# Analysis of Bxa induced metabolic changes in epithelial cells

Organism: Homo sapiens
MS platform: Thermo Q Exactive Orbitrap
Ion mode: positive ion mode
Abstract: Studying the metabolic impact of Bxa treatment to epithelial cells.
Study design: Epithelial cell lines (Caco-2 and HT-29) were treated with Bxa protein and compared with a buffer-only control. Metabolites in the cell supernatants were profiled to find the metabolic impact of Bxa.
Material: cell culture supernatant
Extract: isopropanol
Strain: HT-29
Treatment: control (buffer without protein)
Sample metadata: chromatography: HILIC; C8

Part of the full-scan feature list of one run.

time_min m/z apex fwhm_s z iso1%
7.32 258.109 2.0e4 3 - -
7.33 723.542 1.4e5 3 1 47
7.33 159.967 7.1e4 1 - -
7.33 711.542 5.4e4 2 1 37
7.34 185.115 1.2e5 2 - -
7.35 225.892 2.3e4 3 - -
7.36 737.359 1.1e5 5 1 13
7.36 669.372 6.4e4 5 2 50
7.36 635.378 3.8e4 5 - -
7.36 85.651 3.3e4 5 - -
7.36 93.204 2.1e4 5 - -
7.36 227.159 2.0e4 2 - -
7.36 697.526 2.0e4 5 - -
7.37 771.353 1.5e5 5 2 141
7.37 703.366 1.2e5 5 1 8
7.37 236.072 1.2e5 7 1 11
7.37 70.542 7.9e4 6 - -
7.37 70.542 6.7e4 6 - -
7.37 78.096 6.0e4 6 - -
7.37 78.096 4.6e4 6 - -
7.37 85.650 4.2e4 5 - -
7.37 406.953 2.3e4 6 - -
7.37 226.742 2.0e4 5 - -
7.37 107.728 2.0e4 6 - -
7.38 185.115 1.6e5 7 1 9
7.38 270.978 8.0e4 7 - -
7.38 135.003 5.9e4 7 - -
7.38 540.890 2.2e4 11 - -
7.38 157.084 2.2e4 5 - -
7.38 216.923 2.8e4 7 - -
7.39 600.883 5.4e4 5 1 15
7.39 296.943 5.4e4 6 - -
7.39 498.923 4.1e4 4 - -
7.39 227.161 2.3e4 2 - -
7.39 173.454 2.0e4 4 - -
7.40 737.860 5.7e4 5 - -
7.40 472.903 2.4e4 9 - -
7.40 474.940 2.1e4 6 - -
7.41 430.935 4.9e4 2 - -
7.41 226.945 2.0e5 2 - -
7.41 226.960 1.2e5 7 - -
7.41 158.969 2.8e4 7 - -
7.42 226.941 6.9e4 6 - -
7.43 192.063 3.0e4 10 - -
7.45 176.066 1.6e5 4 - -
7.45 250.178 3.7e4 5 1 17
7.46 172.094 5.3e4 5 - -
7.46 377.080 5.2e4 2 - -
7.46 289.090 3.7e4 2 - -
7.46 451.216 2.9e4 2 - -
7.46 102.128 1.8e5 4 1 5
7.46 333.116 8.9e4 2 1 14
7.46 74.096 8.5e4 4 - -
7.46 171.084 8.4e4 5 - -
7.46 355.098 3.7e4 2 - -
7.46 445.068 3.0e4 2 - -
7.46 446.260 2.9e4 2 1 21
7.46 284.134 2.3e4 2 - -
7.47 421.106 1.7e5 2 1 15
7.47 328.161 9.6e4 2 1 11
7.47 72.081 7.6e4 1 - -
7.47 490.286 3.7e4 2 1 27
7.47 495.242 3.2e4 2 1 25
7.47 740.989 3.2e4 2 1 38
7.47 202.180 2.7e4 4 - -
7.47 165.113 2.4e4 5 - -
7.47 118.065 2.1e4 6 - -
7.48 489.094 1.9e5 2 1 20
7.48 537.027 1.7e5 3 1 22
7.48 377.142 1.6e5 2 1 15
7.48 372.187 1.5e5 2 1 15
7.48 605.015 1.0e5 3 1 22
7.48 174.124 7.4e4 1 1 11
7.48 399.124 7.1e4 2 1 20
7.48 673.002 6.0e4 3 1 27
7.48 557.081 3.8e4 2 1 26
7.48 274.201 2.9e4 2 - -
7.48 465.133 6.9e4 2 1 21
7.48 401.052 5.9e4 3 1 17
7.48 533.120 5.4e4 2 - -
7.48 261.145 3.7e4 3 1 15
7.48 539.268 2.4e4 2 1 22
7.49 421.169 1.3e5 2 1 18
7.49 416.213 1.3e5 2 1 21
7.49 443.150 5.4e4 2 1 20
7.49 441.097 4.2e4 2 - -
7.49 509.085 3.1e4 2 1 16
7.49 198.185 1.8e5 4 - -
7.49 329.146 1.4e5 2 1 14
7.49 351.128 1.4e5 2 1 14
7.49 254.111 9.8e4 3 1 10
7.49 705.950 7.4e4 3 1 14
7.49 373.110 7.0e4 2 1 18
7.49 465.195 6.6e4 2 1 18
7.49 773.937 5.1e4 3 1 16
7.49 608.101 4.3e4 2 1 25
7.49 534.313 3.4e4 2 1 22
7.49 676.088 3.1e4 2 1 27
7.49 487.177 2.4e4 2 1 24
7.49 744.076 1.9e4 2 1 39
